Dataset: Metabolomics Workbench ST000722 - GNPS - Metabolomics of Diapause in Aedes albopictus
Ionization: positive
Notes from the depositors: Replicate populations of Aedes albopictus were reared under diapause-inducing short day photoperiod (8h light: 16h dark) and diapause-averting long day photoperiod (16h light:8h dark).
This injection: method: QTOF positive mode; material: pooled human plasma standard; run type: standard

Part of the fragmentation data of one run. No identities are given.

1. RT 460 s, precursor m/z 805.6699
805.675 : 999,
803.116 : 11,
799.644 : 8,
795.603 : 11,
789.623 : 6,
788.605 : 7,
747.604 : 12,
746.591 : 8,
746.478 : 8,
643.643 : 10,
622.484 : 7,
184.073 : 201,
143.152 : 12

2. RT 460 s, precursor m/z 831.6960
831.693 : 999,
773.643 : 103,
184.073 : 215

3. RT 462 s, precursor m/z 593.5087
576.440 : 35,
575.550 : 62,
575.505 : 999,
355.071 : 50,
339.302 : 36,
339.285 : 53,
337.275 : 143,
313.276 : 224

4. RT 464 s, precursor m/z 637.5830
620.532 : 102,
602.521 : 999,
340.293 : 100,
339.290 : 87,
338.277 : 80,
337.274 : 72

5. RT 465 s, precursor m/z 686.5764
686.571 : 999,
669.543 : 628,
651.534 : 789,
391.282 : 173,
387.291 : 152,
365.303 : 40,
339.288 : 266,
313.253 : 111,
295.242 : 45,
279.157 : 50,
149.022 : 55

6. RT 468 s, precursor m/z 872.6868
814.634 : 999,
184.074 : 134

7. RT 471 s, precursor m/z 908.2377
908.238 : 999,
850.658 : 24,
521.120 : 6,
519.136 : 11,
503.107 : 12,
445.119 : 122,
429.089 : 73,
371.101 : 183,
355.071 : 156,
341.017 : 45,
297.081 : 23,
281.050 : 46,
266.998 : 16,
223.065 : 12

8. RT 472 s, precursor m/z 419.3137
419.310 : 999,
275.172 : 95,
162.947 : 147,
149.036 : 105,
149.024 : 258,
127.152 : 291,
85.101 : 53

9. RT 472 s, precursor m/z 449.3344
419.333 : 91,
419.312 : 319,
59.064 : 999

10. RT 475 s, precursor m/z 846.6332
788.665 : 999,
788.581 : 42,
787.665 : 64,
184.073 : 160

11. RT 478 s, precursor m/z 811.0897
793.681 : 85,
793.654 : 38,
792.673 : 423,
752.580 : 128,
751.581 : 999,
750.575 : 88,
631.641 : 38,
630.622 : 171,
628.591 : 64,
628.541 : 33,
627.589 : 685,
626.587 : 155,
264.268 : 96,
184.073 : 599

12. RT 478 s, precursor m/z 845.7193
845.719 : 257,
787.668 : 999,
787.593 : 51,
184.073 : 155

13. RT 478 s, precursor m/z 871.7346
871.737 : 179,
813.685 : 999,
184.073 : 140

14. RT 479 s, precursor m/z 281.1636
281.164 : 289,
207.094 : 198,
206.087 : 108,
205.085 : 54,
151.028 : 999,
150.027 : 805,
149.023 : 489,
123.033 : 45,
122.033 : 41,
121.029 : 42

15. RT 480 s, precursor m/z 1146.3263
1146.325 : 999,
1111.289 : 309,
1095.255 : 32,
577.126 : 31,
519.139 : 59,
503.108 : 109,
445.120 : 240,
429.089 : 257,
371.101 : 287,
355.070 : 261,
341.018 : 87,
281.052 : 88,
266.999 : 29,
221.084 : 26

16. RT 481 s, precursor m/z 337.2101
279.093 : 217,
59.062 : 999

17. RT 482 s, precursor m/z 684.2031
684.202 : 999,
429.088 : 310,
400.984 : 25,
355.070 : 137,
341.017 : 204,
295.101 : 15,
281.050 : 35,
266.998 : 25,
221.082 : 49,
207.032 : 28,
147.065 : 15

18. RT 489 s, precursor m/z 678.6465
678.645 : 999,
661.552 : 61,
661.523 : 54,
601.516 : 182,
580.533 : 66,
573.474 : 91,
545.443 : 35,
461.353 : 106,
407.317 : 94,
383.309 : 71,
381.301 : 293,
379.281 : 255,
280.263 : 47,
59.062 : 71

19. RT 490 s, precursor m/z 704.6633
704.662 : 999,
628.590 : 30,
426.315 : 15,
370.378 : 14,
370.355 : 93,
369.352 : 115,
336.219 : 44,
335.218 : 66,
318.221 : 34,
317.220 : 14,
317.206 : 21,
185.076 : 54,
184.072 : 271,
59.062 : 65

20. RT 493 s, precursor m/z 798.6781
780.667 : 999,
636.632 : 66,
618.620 : 425,
600.604 : 84,
391.286 : 90,
264.269 : 126,
250.253 : 35,
184.073 : 361

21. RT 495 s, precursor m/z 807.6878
807.680 : 999,
805.045 : 8,
790.549 : 8,
772.650 : 30,
749.621 : 10,
749.603 : 9,
748.609 : 212,
748.492 : 17,
624.623 : 75,
624.511 : 14,
606.552 : 8,
510.397 : 9,
185.078 : 10,
184.073 : 72

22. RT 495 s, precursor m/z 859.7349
859.728 : 324,
801.682 : 999,
184.073 : 146

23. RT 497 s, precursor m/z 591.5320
591.536 : 999,
574.406 : 21,
573.566 : 70,
561.598 : 33,
550.644 : 10,
255.249 : 10,
251.254 : 24,
250.253 : 26,
237.237 : 68,
236.237 : 70,
225.238 : 10,
224.225 : 6,
95.088 : 9

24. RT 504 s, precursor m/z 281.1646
281.165 : 297,
207.093 : 229,
206.090 : 117,
205.093 : 35,
151.028 : 999,
150.026 : 802,
149.024 : 568,
123.031 : 37,
122.031 : 84,
121.029 : 38

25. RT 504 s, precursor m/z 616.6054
599.556 : 44,
581.541 : 999,
579.524 : 37,
343.315 : 41,
342.307 : 82,
341.306 : 53,
315.276 : 56,
314.276 : 110,
313.268 : 49,
262.256 : 69

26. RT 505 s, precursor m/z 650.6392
650.641 : 594,
632.626 : 999,
630.607 : 49,
614.625 : 118,
282.277 : 62,
266.276 : 80,
265.274 : 146,
264.267 : 235

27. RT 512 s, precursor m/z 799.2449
799.250 : 999,
782.589 : 17,
782.547 : 5,
781.641 : 35,
760.593 : 59,
759.570 : 15,
758.574 : 23,
599.498 : 10,
392.297 : 6,
184.072 : 168,
119.028 : 7,
59.063 : 63

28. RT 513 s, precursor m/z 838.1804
838.177 : 70,
779.612 : 764,
778.609 : 999,
655.616 : 396,
654.616 : 655

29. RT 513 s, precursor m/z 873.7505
873.746 : 217,
815.701 : 999,
184.073 : 159

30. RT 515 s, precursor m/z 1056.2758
1056.275 : 999,
1052.903 : 6,
519.138 : 28,
503.108 : 18,
445.120 : 131,
429.088 : 82,
415.035 : 6,
371.101 : 188,
355.070 : 129,
341.017 : 38,
297.082 : 12,
281.050 : 35,
266.998 : 12,
223.064 : 7

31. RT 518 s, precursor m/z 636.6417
618.617 : 999,
600.605 : 96,
282.277 : 41,
278.285 : 120,
264.268 : 304

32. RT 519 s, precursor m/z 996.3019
996.308 : 999,
936.653 : 41,
838.695 : 20,
837.689 : 13,
519.139 : 33,
503.105 : 26,
445.120 : 150,
429.092 : 88,
415.041 : 16,
371.100 : 179,
355.070 : 132,
341.019 : 47,
281.053 : 35,
266.996 : 16

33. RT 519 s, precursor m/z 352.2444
352.247 : 410,
317.212 : 35,
299.188 : 34,
74.097 : 999

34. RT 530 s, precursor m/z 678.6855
678.688 : 999,
661.447 : 141,
660.669 : 302,
643.560 : 231,
580.544 : 107,
580.510 : 34,
369.350 : 317,
367.348 : 34,
292.302 : 61,
279.293 : 87,
261.255 : 35,
259.238 : 29,
161.131 : 34,
59.062 : 67

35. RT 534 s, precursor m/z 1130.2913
1130.295 : 999,
1126.702 : 6,
593.152 : 6,
519.140 : 27,
503.106 : 22,
445.119 : 137,
429.088 : 87,
415.032 : 6,
371.101 : 179,
355.070 : 123,
341.018 : 42,
297.084 : 10,
281.051 : 33,
266.999 : 13

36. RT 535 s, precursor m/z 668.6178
668.626 : 349,
633.576 : 999,
369.334 : 188,
339.286 : 151

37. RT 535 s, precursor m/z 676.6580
676.648 : 636,
658.648 : 999,
640.630 : 78,
292.299 : 137,
264.267 : 204

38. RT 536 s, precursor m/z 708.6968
708.690 : 999,
632.630 : 56,
603.533 : 41,
575.500 : 196,
547.471 : 25,
521.455 : 16,
519.440 : 21,
491.406 : 23,
463.377 : 31,
437.361 : 26,
435.345 : 195,
411.345 : 228,
409.330 : 97,
59.063 : 140

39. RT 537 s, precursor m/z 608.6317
608.629 : 999,
591.620 : 8,
591.590 : 13,
590.618 : 254,
496.270 : 9,
340.357 : 68,
313.138 : 10,
286.313 : 39,
268.299 : 189

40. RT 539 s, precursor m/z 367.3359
367.335 : 436,
322.311 : 43,
89.115 : 352,
88.112 : 999

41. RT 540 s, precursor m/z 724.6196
724.619 : 999,
707.519 : 48,
689.592 : 65,
664.455 : 301,
663.434 : 46,
651.638 : 56,
608.406 : 55,
607.389 : 61,
552.341 : 47,
446.403 : 62,
429.372 : 173,
370.355 : 47,
369.351 : 315,
165.090 : 116

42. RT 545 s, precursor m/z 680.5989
680.598 : 90,
663.451 : 999,
645.554 : 193,
607.388 : 323,
551.326 : 233,
495.261 : 212,
439.202 : 36,
369.349 : 320,
367.331 : 55

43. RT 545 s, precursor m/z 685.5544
524.474 : 72,
496.443 : 308,
495.440 : 95,
468.412 : 999,
467.409 : 467,
440.380 : 627,
439.377 : 272,
412.350 : 233,
411.346 : 154,
369.350 : 77,
317.209 : 64

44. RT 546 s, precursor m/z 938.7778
938.768 : 999,
903.739 : 979,
647.500 : 121,
623.499 : 103,
621.491 : 42,
601.517 : 307,
575.498 : 149,
311.235 : 40

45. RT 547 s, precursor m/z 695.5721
695.574 : 999,
580.539 : 289,
370.361 : 16,
369.351 : 459,
327.235 : 48,
243.215 : 16,
161.133 : 20,
147.117 : 14

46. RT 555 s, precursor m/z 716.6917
716.691 : 999,
714.448 : 9,
714.401 : 7,
699.601 : 36,
699.558 : 9,
499.427 : 12,
356.988 : 7,
282.271 : 7,
165.091 : 10,
59.063 : 143

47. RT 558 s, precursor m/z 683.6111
648.577 : 600,
370.355 : 999,
369.352 : 723,
368.337 : 363,
367.336 : 242,
279.230 : 37

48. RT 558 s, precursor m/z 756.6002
756.597 : 999,
754.188 : 8,
697.453 : 15,
696.582 : 193,
688.568 : 17,
633.554 : 11,
509.440 : 6,
500.480 : 8,
397.291 : 29,
360.351 : 13,
337.242 : 120,
264.272 : 6,
236.255 : 6,
184.073 : 59

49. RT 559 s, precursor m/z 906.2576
906.259 : 999,
903.370 : 9,
889.233 : 19,
577.126 : 8,
503.107 : 20,
429.090 : 203,
415.041 : 13,
355.072 : 135,
341.019 : 49,
295.104 : 15,
281.052 : 44,
221.084 : 37,
207.032 : 11,
184.074 : 16

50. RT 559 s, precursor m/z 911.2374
894.215 : 704,
893.704 : 636,
432.092 : 999,
431.100 : 353,
431.083 : 684,
430.093 : 793,
429.094 : 439,
358.066 : 668,
357.071 : 978,
356.068 : 526,
343.019 : 483,
342.021 : 385,
341.017 : 396,
283.047 : 361

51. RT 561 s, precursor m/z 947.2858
947.282 : 999,
887.578 : 5,
690.516 : 7,
689.499 : 5,
664.492 : 11,
59.063 : 31

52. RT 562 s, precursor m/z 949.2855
949.281 : 999,
931.810 : 5,
889.619 : 8,
59.062 : 31

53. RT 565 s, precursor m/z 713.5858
524.475 : 163,
523.466 : 62,
496.444 : 999,
495.439 : 424,
468.412 : 557,
467.408 : 292,
440.381 : 496,
439.376 : 308

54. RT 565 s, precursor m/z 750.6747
750.669 : 999,
748.282 : 18,
575.504 : 36,
563.504 : 10,
561.485 : 25,
505.417 : 9,
491.412 : 32,
479.409 : 11,
477.392 : 39,
453.392 : 68,
451.377 : 23,
88.113 : 289

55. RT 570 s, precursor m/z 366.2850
88.113 : 999

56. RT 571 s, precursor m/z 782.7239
782.718 : 619,
780.076 : 102,
723.505 : 88,
599.495 : 120,
579.539 : 74,
577.520 : 59,
551.506 : 248,
523.473 : 87,
184.073 : 999,
88.112 : 115

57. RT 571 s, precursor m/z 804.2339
804.234 : 999,
786.760 : 166,
745.479 : 190,
506.426 : 181,
505.432 : 166,
500.692 : 247,
499.683 : 226,
445.122 : 246,
429.088 : 272,
414.265 : 200,
413.261 : 218,
371.096 : 590,
355.071 : 674,
281.049 : 315

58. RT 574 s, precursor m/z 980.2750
980.275 : 999,
977.150 : 11,
963.252 : 35,
503.107 : 168,
429.088 : 195,
415.035 : 36,
369.122 : 17,
355.070 : 129,
341.018 : 60,
295.102 : 27,
281.051 : 120,
221.084 : 57,
207.032 : 16,
147.065 : 12

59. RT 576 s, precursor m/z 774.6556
774.651 : 999,
769.626 : 22,
757.708 : 13,
756.713 : 9,
756.671 : 18,
756.552 : 32,
739.666 : 9,
574.494 : 12,
551.504 : 219,
520.528 : 7,
501.395 : 135,
239.228 : 7,
184.073 : 63,
161.129 : 12

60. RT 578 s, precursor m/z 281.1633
281.166 : 223,
207.089 : 245,
206.087 : 54,
205.085 : 41,
151.028 : 999,
150.027 : 851,
149.022 : 562,
123.035 : 44,
122.030 : 42
